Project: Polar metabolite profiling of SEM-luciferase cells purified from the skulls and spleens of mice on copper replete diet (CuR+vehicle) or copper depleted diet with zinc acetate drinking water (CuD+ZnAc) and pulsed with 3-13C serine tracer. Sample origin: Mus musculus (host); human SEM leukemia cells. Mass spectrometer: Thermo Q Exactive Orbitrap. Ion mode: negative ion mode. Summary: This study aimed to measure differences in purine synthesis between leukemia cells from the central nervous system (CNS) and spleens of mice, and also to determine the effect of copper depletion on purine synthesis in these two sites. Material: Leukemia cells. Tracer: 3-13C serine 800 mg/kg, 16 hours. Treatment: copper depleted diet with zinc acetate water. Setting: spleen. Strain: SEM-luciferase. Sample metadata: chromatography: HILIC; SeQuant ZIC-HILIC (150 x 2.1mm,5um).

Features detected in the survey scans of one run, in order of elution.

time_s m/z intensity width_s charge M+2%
271 139.982 2.6e6 7 - -
271 156.001 2.5e6 15 - -
271 261.990 2.4e6 7 - -
272 94.996 2.8e6 8 - -
274 184.023 3.0e6 23 - -
274 241.975 2.2e6 10 - -
275 228.952 2.9e6 22 - -
275 194.012 2.0e6 17 - -
276 94.981 2.5e6 26 - -
276 161.036 2.2e6 11 - -
277 138.991 2.9e6 28 - -
277 222.983 2.4e6 32 - -
277 292.965 1.7e6 16 - -
278 150.002 2.4e6 18 - -
278 257.951 2.0e6 14 - -
279 126.968 2.9e6 21 - -
279 263.973 1.1e6 14 - -
280 259.971 2.9e6 10 - -
280 335.018 2.5e6 20 - -
280 492.933 9.7e5 30 - -
282 814.923 3.1e6 43 - -
282 176.984 2.5e6 20 - -
282 123.009 2.2e6 22 - -
282 91.717 1.7e6 23 - -
282 198.015 1.7e6 17 - -
283 226.010 2.3e6 11 - -
283 220.974 1.8e6 15 - -
283 167.005 1.5e6 11 - -
283 80.965 1.2e6 9 - -
283 139.982 1.1e6 9 - -
284 138.992 2.4e6 7 - -
284 178.988 1.4e6 21 - -
284 395.943 1.3e6 52 - -
284 109.983 9.8e5 7 - -
285 721.161 2.7e6 25 - -
285 199.991 9.4e5 11 - -
286 428.934 3.0e6 44 - -
286 343.968 1.6e6 51 - -
286 99.009 1.4e6 7 - -
286 180.988 1.3e6 11 - -
286 198.986 1.2e6 17 - -
286 202.014 1.2e6 9 - -
287 258.004 2.5e6 22 - -
287 326.189 1.9e6 24 - -
287 213.982 9.3e5 8 - -
288 908.022 1.9e6 17 - -
288 293.177 1.5e6 20 - -
288 205.160 1.1e6 31 - -
290 618.958 1.8e6 21 - -
290 141.985 1.3e6 20 - -
291 791.019 2.1e6 50 - -
291 262.984 2.1e6 11 - -
291 735.177 1.6e6 25 - -
291 135.946 9.6e5 6 - -
292 319.004 1.6e6 15 - -
292 179.996 1.4e6 31 - -
292 587.997 1.3e6 10 - -
293 338.959 1.4e6 22 - -
294 417.951 1.7e6 53 - -
294 226.010 1.6e6 8 - -
294 196.041 9.8e5 6 - -
294 201.997 9.4e5 16 - -
294 233.987 9.3e5 9 - -
294 378.972 7.3e5 11 - -
295 273.006 1.4e6 38 - -
295 230.995 7.4e5 7 - -
296 297.154 1.6e6 10 - -
298 203.083 2.6e6 18 - -
298 154.058 2.1e6 13 - -
298 257.956 1.4e6 28 - -
299 84.976 1.3e6 14 - -
299 815.926 1.1e6 13 - -
299 312.173 1.1e6 12 - -
299 708.149 9.0e5 14 - -
301 395.175 2.2e6 30 - -
301 154.004 1.7e6 16 - -
301 91.717 1.1e6 35 - -
301 333.020 8.3e5 12 - -
301 170.992 7.8e5 6 - -
302 148.044 2.2e6 24 - -
302 394.917 1.6e6 24 - -
302 828.899 1.2e6 30 - -
302 157.124 9.8e5 23 - -
303 161.036 9.8e5 65 - -
303 173.026 5.6e5 8 - -
305 134.048 7.3e5 10 - -
305 316.040 7.1e5 12 - -
306 154.997 1.3e6 28 - -
306 380.988 1.0e6 25 - -
306 213.982 8.8e5 10 - -
306 247.978 7.1e5 6 - -
308 625.952 9.3e5 24 - -
308 164.072 7.7e5 22 - -
308 198.015 7.0e5 10 - -
308 180.988 5.9e5 9 - -
309 790.972 1.4e6 7 - -
309 136.994 6.2e5 29 - -
310 395.175 1.8e6 35 - -
310 394.751 1.6e6 10 - -
310 244.008 6.4e5 7 - -
311 276.017 2.5e6 68 - -
311 372.959 1.5e6 39 - -
313 258.091 1.4e6 12 - -
313 257.869 1.2e6 10 - -
313 722.164 8.2e5 51 - -
314 109.983 6.6e5 9 - -
315 159.030 2.1e6 22 - -
315 432.922 1.1e6 32 - -
315 94.996 9.1e5 25 - -
315 184.023 7.7e5 8 - -
316 141.020 2.7e6 18 - -
316 257.960 1.3e6 6 - -
316 154.982 6.2e5 22 - -
317 99.009 1.8e6 8 - -
317 594.980 1.6e6 61 - -
317 156.996 6.2e5 13 - -
317 76.748 4.5e5 21 - -
318 760.970 2.2e6 72 - -
318 326.189 1.3e6 16 - -
318 815.926 7.2e5 13 - -
320 791.002 1.8e6 55 - -
320 136.041 1.3e6 54 - -
320 258.094 1.2e6 20 - -
320 396.998 1.2e6 18 - -
321 377.055 1.3e6 15 - -
321 289.038 1.1e6 21 - -
321 277.010 8.9e5 25 - -
322 152.985 6.4e5 29 - -
324 134.048 8.3e5 36 - -
325 232.986 6.5e5 10 - -
325 139.023 6.2e5 15 - -
325 219.015 6.1e5 21 - -
325 199.991 5.4e5 8 - -
325 73.030 3.6e5 14 - -
326 261.990 6.9e5 22 - -
326 214.010 5.6e5 29 - -
326 137.036 4.7e5 7 - -
328 587.998 2.0e6 38 - -
328 394.755 1.7e6 12 - -
328 83.014 1.6e6 22 - -
328 208.986 7.6e5 27 - -
328 179.996 4.6e5 8 - -
329 151.981 2.2e6 12 - -
329 277.991 1.3e6 29 - -
329 91.717 7.7e5 24 - -
329 335.018 6.6e5 20 - -
330 392.038 9.6e5 9 - -
330 153.993 8.4e5 10 - -
330 176.984 5.1e5 12 - -
330 226.019 4.1e5 20 - -
330 98.025 3.5e5 15 - -
331 347.027 1.5e6 19 - -
331 184.023 4.9e5 7 - -
331 144.031 4.2e5 15 - -
332 390.039 1.9e6 29 - -
332 216.015 1.6e6 29 - -
332 383.049 1.3e6 12 - -
332 537.010 8.8e5 15 - -
332 174.984 7.2e5 7 - -
332 395.031 5.3e5 16 - -
333 174.013 1.2e6 28 - -
333 395.997 1.2e6 13 - -
333 605.004 7.1e5 9 - -
333 228.008 4.8e5 12 - -
333 245.031 4.6e5 8 - -
333 823.918 4.2e5 14 - -
335 102.020 1.8e6 23 - -
335 415.010 1.7e6 22 - -
335 243.063 5.5e5 31 - -
335 100.012 3.8e5 15 - -
336 230.009 4.6e5 12 - -
337 409.044 2.6e6 24 1 -
337 394.750 1.2e6 15 - -
337 408.049 8.8e5 22 - -
337 608.976 7.5e5 22 - -
337 425.005 6.4e5 15 - -
337 365.995 5.8e5 15 - -
337 225.997 5.2e5 21 - -
337 167.989 4.2e5 23 - -
338 116.072 3.5e6 5 - -
338 588.992 7.5e5 25 - -
338 126.968 5.0e5 21 - -
338 396.998 4.2e5 12 - -
339 84.332 4.8e5 24 - -
340 130.015 6.7e5 17 - -
340 228.952 5.3e5 13 - -
340 246.024 2.7e5 10 - -
343 394.917 9.3e5 14 - -
343 152.036 6.3e5 23 - -
343 155.977 4.9e5 20 - -
344 127.004 1.1e6 34 - -
344 292.966 6.3e5 12 - -
344 166.015 3.5e5 24 - -
344 146.046 3.4e5 10 - -
345 625.952 4.9e5 27 - -
345 115.077 3.2e5 5 - -
346 183.013 3.0e5 7 - -
347 82.996 4.0e5 12 - -
347 277.944 3.9e5 13 - -
347 260.970 3.8e5 15 - -
